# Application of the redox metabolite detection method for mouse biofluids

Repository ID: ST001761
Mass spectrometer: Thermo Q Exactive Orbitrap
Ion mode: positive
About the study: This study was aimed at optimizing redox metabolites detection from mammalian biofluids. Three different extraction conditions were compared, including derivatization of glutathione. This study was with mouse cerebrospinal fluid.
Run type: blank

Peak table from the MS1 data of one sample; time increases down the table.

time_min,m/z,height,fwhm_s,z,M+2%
17.18,187.945,1.1e4,14,-,-
17.21,322.910,2.2e4,23,-,-
17.21,167.143,1.8e4,130,-,-
17.21,154.123,1.5e4,26,-,-
17.21,136.112,1.5e4,21,-,-
17.23,159.157,2.1e4,12,-,-
17.23,290.918,1.4e4,14,-,-
17.23,172.141,1.3e4,9,-,-
17.23,448.349,1.3e4,17,-,-
17.26,446.119,1.8e4,11,-,-
17.26,181.159,1.7e4,95,-,-
17.26,170.154,1.6e4,12,-,-
17.26,108.081,1.4e4,18,-,-
17.28,174.112,1.9e4,30,-,-
17.28,166.064,1.9e4,23,-,-
17.28,400.349,1.7e4,24,-,-
17.28,312.944,1.6e4,45,-,-
17.28,276.940,1.3e4,17,-,-
17.28,276.990,1.3e4,9,-,-
17.28,201.148,1.3e4,30,-,-
17.28,161.132,1.2e4,12,-,-
17.31,125.060,1.9e4,97,-,-
17.31,100.039,1.4e4,11,-,-
17.31,255.231,1.3e4,21,-,-
17.31,252.159,1.3e4,15,-,-
17.31,342.170,1.3e4,11,-,-
17.33,312.890,1.7e4,9,-,-
17.33,260.997,1.6e4,45,-,-
17.33,126.066,1.2e4,12,-,-
17.36,214.180,1.5e4,24,-,-
17.36,204.159,1.2e4,12,-,-
17.36,471.882,9.9e3,11,-,-
17.38,155.047,2.2e4,101,-,-
17.38,244.190,1.8e4,39,-,-
17.38,338.907,1.8e4,53,-,-
17.38,194.154,1.6e4,15,-,-
17.38,127.086,1.6e4,23,-,-
17.38,448.290,1.6e4,15,-,-
17.38,199.997,1.2e4,12,-,-
17.41,256.933,2.1e4,198,-,-
17.41,213.148,1.8e4,21,-,-
17.41,227.127,1.5e4,36,-,-
17.41,211.200,1.5e4,18,-,-
17.41,353.918,1.3e4,12,-,-
17.43,240.142,1.9e4,110,-,-
17.43,832.238,1.8e4,54,-,-
17.43,143.154,1.8e4,11,-,-
17.43,223.169,1.7e4,35,-,-
17.43,140.118,1.7e4,30,-,-
17.43,327.077,1.7e4,24,-,-
17.43,251.164,1.6e4,9,-,-
17.43,141.066,1.5e4,33,-,-
17.46,225.196,2.1e4,39,-,-
17.46,185.184,1.9e4,11,-,-
17.46,83.060,1.8e4,33,-,-
17.46,154.948,1.7e4,51,-,-
17.46,159.157,1.6e4,29,-,-
17.46,131.107,1.6e4,26,-,-
17.48,178.903,1.9e4,54,-,-
17.48,231.159,1.7e4,24,-,-
17.48,197.117,1.7e4,29,-,-
17.48,202.144,1.5e4,17,-,-
17.48,199.000,1.3e4,33,-,-
17.51,247.226,2.3e4,94,-,-
17.51,212.986,1.9e4,83,-,-
17.51,415.916,1.6e4,15,-,-
17.51,74.097,1.5e4,17,-,-
17.51,304.899,1.5e4,23,-,-
17.51,165.127,1.2e4,11,-,-
17.53,453.874,2.1e4,62,-,-
17.53,83.085,1.7e4,29,-,-
17.53,538.839,1.6e4,15,-,-
17.53,238.180,1.4e4,12,-,-
17.53,181.086,1.3e4,20,-,-
17.53,489.397,1.2e4,12,-,-
17.53,112.076,1.2e4,24,-,-
17.53,225.148,1.2e4,17,-,-
17.53,163.039,1.1e4,17,-,-
17.56,235.154,1.8e4,36,-,-
17.56,139.086,1.5e4,14,-,-
17.58,211.200,1.8e4,27,-,-
17.58,156.003,1.3e4,9,-,-
17.58,96.081,1.3e4,15,-,-
17.58,152.107,1.1e4,12,-,-
17.61,234.134,2.1e4,57,-,-
17.61,137.060,1.8e4,104,-,-
17.61,121.065,1.6e4,17,-,-
17.61,201.112,1.6e4,15,-,-
17.63,268.103,2.3e4,109,-,-
17.63,151.075,2.2e4,183,-,-
17.63,316.188,1.6e4,91,-,-
17.63,342.169,1.2e4,17,-,-
17.66,332.330,2.0e4,8,-,-
17.66,182.024,1.7e4,26,-,-
17.66,124.076,1.6e4,30,-,-
17.66,153.131,1.3e4,20,-,-
17.68,183.149,1.8e4,30,-,-
17.68,211.096,1.7e4,20,-,-
17.68,144.102,1.6e4,26,-,-
17.68,178.956,1.5e4,14,-,-
17.68,372.857,1.3e4,20,-,-
17.71,288.195,2.1e4,192,-,-
17.71,229.143,1.9e4,60,-,-
17.71,352.910,1.6e4,45,-,-
17.71,88.112,1.2e4,9,-,-
17.73,353.917,1.8e4,15,-,-
17.73,220.199,1.7e4,12,-,-
17.73,283.225,1.5e4,14,-,-
17.73,136.112,1.3e4,26,-,-
17.73,294.206,1.2e4,23,-,-
17.76,304.899,1.6e4,35,-,-
17.76,184.133,1.6e4,14,-,-
17.76,155.982,1.3e4,23,-,-
17.78,185.941,2.2e4,21,-,-
17.78,222.965,2.0e4,41,-,-
17.78,224.185,2.0e4,75,-,-
17.78,170.117,1.8e4,35,-,-
17.78,200.201,1.8e4,48,-,-
17.78,304.936,1.7e4,21,-,-
17.78,557.246,1.6e4,14,-,-
17.78,194.154,1.5e4,26,-,-
17.78,127.087,1.5e4,35,-,-
17.78,121.040,1.5e4,47,-,-
17.78,322.294,1.3e4,17,-,-
17.81,440.874,1.6e4,26,-,-
17.81,234.967,1.4e4,14,-,-
17.81,202.933,1.2e4,18,-,-
17.83,141.127,1.6e4,12,-,-
17.83,434.832,1.1e4,9,-,-
17.86,329.955,1.8e4,54,-,-
17.86,275.164,1.8e4,15,-,-
17.86,149.096,1.6e4,18,-,-
17.86,230.175,1.2e4,12,-,-
17.88,334.960,2.3e4,26,-,-
17.88,213.148,2.3e4,23,-,-
17.88,222.946,1.9e4,14,-,-
17.88,203.993,1.8e4,106,-,-
17.88,124.112,1.6e4,15,-,-
17.88,107.049,1.4e4,11,-,-
17.88,176.119,1.3e4,14,-,-
17.91,377.933,1.9e4,30,-,-
17.91,131.162,1.8e4,26,-,-
17.91,204.123,1.6e4,15,-,-
17.91,302.868,1.3e4,12,-,-
17.91,284.221,1.2e4,6,-,-
17.93,150.128,1.5e4,11,-,-
17.93,214.180,1.3e4,20,-,-
17.93,137.071,1.3e4,30,-,-
17.96,199.997,2.2e4,84,-,-
17.96,278.927,1.6e4,18,-,-
17.96,178.903,1.5e4,12,-,-
17.96,112.076,1.5e4,6,-,-
17.96,196.126,1.4e4,20,-,-
17.96,238.180,1.2e4,29,-,-
17.98,373.945,2.0e4,20,-,-
17.98,137.060,1.9e4,24,-,-
17.98,166.064,1.9e4,74,-,-
17.98,298.959,1.7e4,23,-,-
17.98,400.349,1.6e4,30,-,-
17.98,111.080,1.6e4,24,-,-
17.98,252.159,1.5e4,38,-,-
17.98,832.238,1.5e4,38,-,-
17.98,165.127,1.5e4,21,-,-
17.98,236.172,1.5e4,11,-,-
17.98,435.337,1.3e4,15,-,-
18.01,412.850,2.3e4,75,-,-
18.01,374.865,1.8e4,26,-,-
18.01,340.267,1.7e4,14,-,-
18.01,108.081,1.5e4,14,-,-
18.01,187.945,1.4e4,14,-,-
18.01,202.917,1.3e4,15,-,-
18.01,259.963,1.2e4,21,-,-
18.01,153.102,1.2e4,12,-,-
18.03,251.164,1.6e4,17,-,-
18.03,199.000,1.4e4,39,-,-
18.03,175.131,1.2e4,9,-,-
18.06,165.091,2.3e4,51,-,-
18.06,403.305,2.1e4,33,-,-
18.06,172.141,1.6e4,21,-,-
18.09,760.218,2.2e4,32,-,-
18.09,137.132,2.0e4,14,-,-
18.09,274.959,1.8e4,38,-,-
18.09,371.100,1.7e4,89,-,-
18.09,261.120,1.6e4,23,-,-
18.09,453.873,1.6e4,20,-,-
18.09,322.905,1.3e4,8,-,-
18.11,163.029,1.8e4,17,-,-
18.11,284.920,1.7e4,18,-,-
18.11,107.085,1.7e4,32,-,-
18.11,118.050,1.7e4,17,-,-
18.11,121.065,1.5e4,27,-,-
18.11,211.133,1.4e4,23,-,-
18.11,223.169,1.3e4,26,-,-
18.14,297.082,2.0e4,75,-,-
18.14,179.091,1.8e4,18,-,-
18.14,211.952,1.7e4,14,-,-
18.16,144.102,2.0e4,32,-,-
18.16,440.874,1.9e4,30,-,-
18.16,557.245,1.6e4,27,-,-
18.19,109.065,1.7e4,38,-,-
18.19,183.149,1.6e4,38,-,-
18.19,124.076,1.6e4,26,-,-
18.21,494.848,1.7e4,42,-,-
18.21,142.005,1.6e4,23,-,-
18.21,353.933,1.3e4,30,-,-
18.21,255.231,1.3e4,30,-,-
18.24,338.907,2.0e4,23,-,-
18.24,152.071,1.6e4,23,-,-
18.24,314.146,1.5e4,21,-,-
18.24,211.096,1.4e4,27,-,-
18.24,108.081,1.4e4,11,-,-
18.24,130.123,1.2e4,9,-,-
18.24,293.934,1.2e4,11,-,-
18.24,237.184,1.1e4,20,-,-
18.26,227.127,1.6e4,21,-,-
18.26,260.997,1.5e4,11,-,-
18.29,125.037,2.2e4,133,-,-
18.29,327.077,1.8e4,47,-,-
18.29,833.238,1.8e4,17,-,-
18.29,158.081,1.7e4,11,-,-
18.29,137.132,1.6e4,42,-,-
18.29,198.112,1.5e4,36,-,-
18.29,278.941,1.3e4,8,-,-
18.29,201.112,1.3e4,12,-,-
18.31,96.081,1.5e4,17,-,-
18.31,202.933,1.3e4,9,-,-
18.31,202.917,1.2e4,8,-,-
18.34,535.265,1.8e4,36,-,-
18.34,136.112,1.7e4,87,-,-
18.34,83.085,1.5e4,21,-,-
18.34,117.102,1.5e4,12,-,-
18.34,284.221,1.4e4,17,-,-
18.34,234.923,1.2e4,20,-,-
18.36,175.131,1.6e4,15,-,-
18.36,205.143,1.5e4,15,-,-
18.36,139.087,1.4e4,26,-,-
18.39,471.883,1.9e4,21,-,-
18.39,167.143,1.7e4,30,-,-
18.39,275.942,1.7e4,17,-,-
18.39,221.138,1.6e4,50,-,-
18.39,111.080,1.5e4,17,-,-
18.39,174.947,1.3e4,23,-,-
18.39,107.049,1.2e4,8,-,-
18.39,272.200,1.1e4,15,-,-
18.41,179.128,2.3e4,297,-,-
18.41,173.017,2.1e4,71,-,-
18.41,373.944,1.5e4,21,-,-
18.41,185.184,1.4e4,8,-,-
18.41,275.993,1.3e4,21,-,-
18.41,296.917,1.2e4,26,-,-
18.44,219.971,2.2e4,131,-,-
18.44,154.123,2.1e4,32,-,-
18.44,244.190,1.7e4,30,-,-
18.44,116.002,1.7e4,32,-,-
18.44,262.165,1.6e4,23,-,-
18.44,370.981,1.4e4,9,-,-
18.46,157.028,1.8e4,18,-,-
18.46,227.200,1.7e4,21,-,-
18.46,252.159,1.6e4,56,-,-
18.46,152.107,1.5e4,8,-,-
18.46,83.060,1.5e4,36,-,-
18.46,329.955,1.3e4,21,-,-
18.46,180.939,1.1e4,6,-,-
18.49,269.004,2.3e4,124,-,-
18.49,288.225,1.6e4,18,-,-
18.49,340.267,1.5e4,27,-,-
18.49,453.874,1.3e4,18,-,-
18.51,140.107,2.1e4,137,-,-
18.51,194.154,1.7e4,15,-,-
18.51,109.065,1.3e4,20,-,-
18.54,116.071,2.0e4,110,-,-
18.54,234.134,2.0e4,77,-,-
18.54,353.918,2.0e4,32,-,-
18.54,190.050,1.9e4,60,-,-
18.54,276.940,1.7e4,39,-,-
18.54,178.969,1.5e4,17,-,-
18.54,84.044,1.5e4,9,-,-
18.56,374.866,1.6e4,9,-,-
18.56,360.902,1.5e4,35,-,-
18.56,416.820,1.5e4,9,-,-
18.56,179.143,1.1e4,11,-,-
18.59,235.154,1.9e4,65,-,-
18.59,214.180,1.6e4,42,-,-
18.61,298.959,1.8e4,53,-,-
18.61,193.159,1.6e4,26,-,-
18.61,293.174,1.6e4,18,-,-
18.61,434.831,1.6e4,8,-,-
18.61,111.080,1.5e4,11,-,-
18.61,131.162,1.5e4,50,-,-
18.61,424.862,1.2e4,15,-,-
18.64,299.956,1.9e4,87,-,-
18.64,125.107,1.8e4,91,-,-
18.64,204.123,1.6e4,12,-,-
18.64,138.017,1.3e4,8,-,-
18.66,305.251,1.9e4,20,-,-
18.66,118.050,1.7e4,15,-,-
18.66,557.246,1.4e4,8,-,-
18.66,366.868,1.3e4,29,-,-
18.69,166.046,2.0e4,192,-,-
18.69,251.164,2.0e4,17,-,-
18.69,156.149,1.3e4,12,-,-
18.71,200.201,2.2e4,83,-,-
18.71,187.096,2.1e4,51,-,-
18.71,164.107,2.0e4,17,-,-
18.71,137.060,2.0e4,21,-,-
18.71,374.866,1.8e4,8,-,-
18.71,159.100,1.5e4,8,-,-
18.74,211.096,2.0e4,9,-,-
18.74,220.199,1.9e4,56,-,-
18.74,152.071,1.8e4,20,-,-
18.74,406.887,1.7e4,14,-,-
18.74,175.096,1.6e4,12,-,-
18.74,231.159,1.6e4,27,-,-
18.74,312.891,1.5e4,44,-,-
18.74,187.945,1.5e4,21,-,-
18.74,96.044,1.5e4,11,-,-
18.74,180.102,1.3e4,9,-,-
18.74,353.933,1.2e4,11,-,-
18.76,175.132,1.9e4,9,-,-
18.76,624.235,1.4e4,12,-,-
18.76,118.065,1.4e4,11,-,-
18.79,189.123,1.8e4,11,-,-
18.79,117.102,1.6e4,32,-,-
18.79,227.127,1.5e4,21,-,-
18.81,278.268,2.1e4,139,-,-
18.81,156.102,2.1e4,56,-,-
18.81,198.112,1.9e4,9,-,-
18.81,112.076,1.7e4,36,-,-
18.81,183.149,1.6e4,17,-,-
18.81,130.065,1.5e4,12,-,-
18.81,137.071,1.3e4,15,-,-
18.81,327.077,1.3e4,9,-,-
18.84,247.226,1.9e4,72,-,-
18.84,96.081,1.9e4,24,-,-
18.84,557.246,1.6e4,11,-,-
18.84,170.154,1.6e4,21,-,-
18.84,121.040,1.3e4,11,-,-
18.86,74.097,1.8e4,38,-,-
18.89,405.299,2.1e4,146,-,-
18.89,165.091,2.0e4,35,-,-
18.89,199.133,1.7e4,20,-,-
18.89,91.054,1.6e4,32,-,-
18.89,274.959,1.6e4,33,-,-
18.89,155.047,1.3e4,11,-,-
18.91,314.146,1.9e4,12,-,-
18.91,173.081,1.7e4,56,-,-
18.91,344.889,1.6e4,11,-,-
18.91,202.144,1.4e4,21,-,-
18.94,240.142,2.2e4,17,-,-
18.94,170.925,1.5e4,14,-,-
18.94,121.065,1.5e4,17,-,-
18.97,182.009,1.7e4,128,-,-
18.97,175.096,1.6e4,21,-,-
18.97,163.029,1.5e4,9,-,-
18.97,150.128,1.3e4,27,-,-
18.97,180.940,1.1e4,17,-,-
18.99,316.188,1.8e4,36,-,-
18.99,153.102,1.5e4,9,-,-
18.99,174.947,1.4e4,17,-,-
19.02,374.866,1.9e4,35,-,-
19.02,227.200,1.7e4,15,-,-
19.02,360.902,1.6e4,18,-,-
19.04,306.263,1.7e4,15,-,-
19.04,207.174,1.6e4,15,-,-
19.07,384.879,2.1e4,29,-,-
19.07,223.980,1.8e4,18,-,-
19.07,143.070,1.7e4,81,-,-
19.07,413.884,1.6e4,15,-,-
19.07,613.181,1.6e4,23,-,-
19.07,371.315,1.6e4,14,-,-
19.07,274.959,1.5e4,15,-,-
19.09,203.183,2.1e4,48,-,-
19.09,157.086,2.1e4,6,-,-
19.09,74.097,1.6e4,15,-,-
19.09,224.185,1.6e4,38,-,-
19.12,416.871,2.2e4,98,-,-
19.12,175.131,1.8e4,20,-,-
19.12,142.005,1.7e4,20,-,-
19.12,268.104,1.6e4,33,-,-
19.12,284.867,1.2e4,8,-,-
19.14,200.164,2.1e4,95,-,-
19.14,118.050,1.9e4,50,-,-
19.14,203.993,1.7e4,45,-,-
19.14,185.092,1.6e4,24,-,-
19.17,284.294,1.6e4,15,-,-
19.17,234.149,1.5e4,12,-,-
19.17,279.180,1.5e4,20,-,-
19.17,535.265,1.4e4,9,-,-
19.17,212.164,1.4e4,8,-,-
19.19,178.956,2.1e4,100,-,-
19.19,293.174,1.8e4,18,-,-
19.19,116.002,1.1e4,11,-,-
19.22,157.086,2.2e4,11,-,-
19.22,223.169,2.0e4,38,-,-
19.22,166.107,1.8e4,32,-,-
19.22,300.910,1.3e4,14,-,-
19.24,460.822,2.0e4,69,-,-
19.24,251.164,1.6e4,17,-,-
19.24,276.940,1.4e4,11,-,-
19.24,111.080,1.3e4,17,-,-
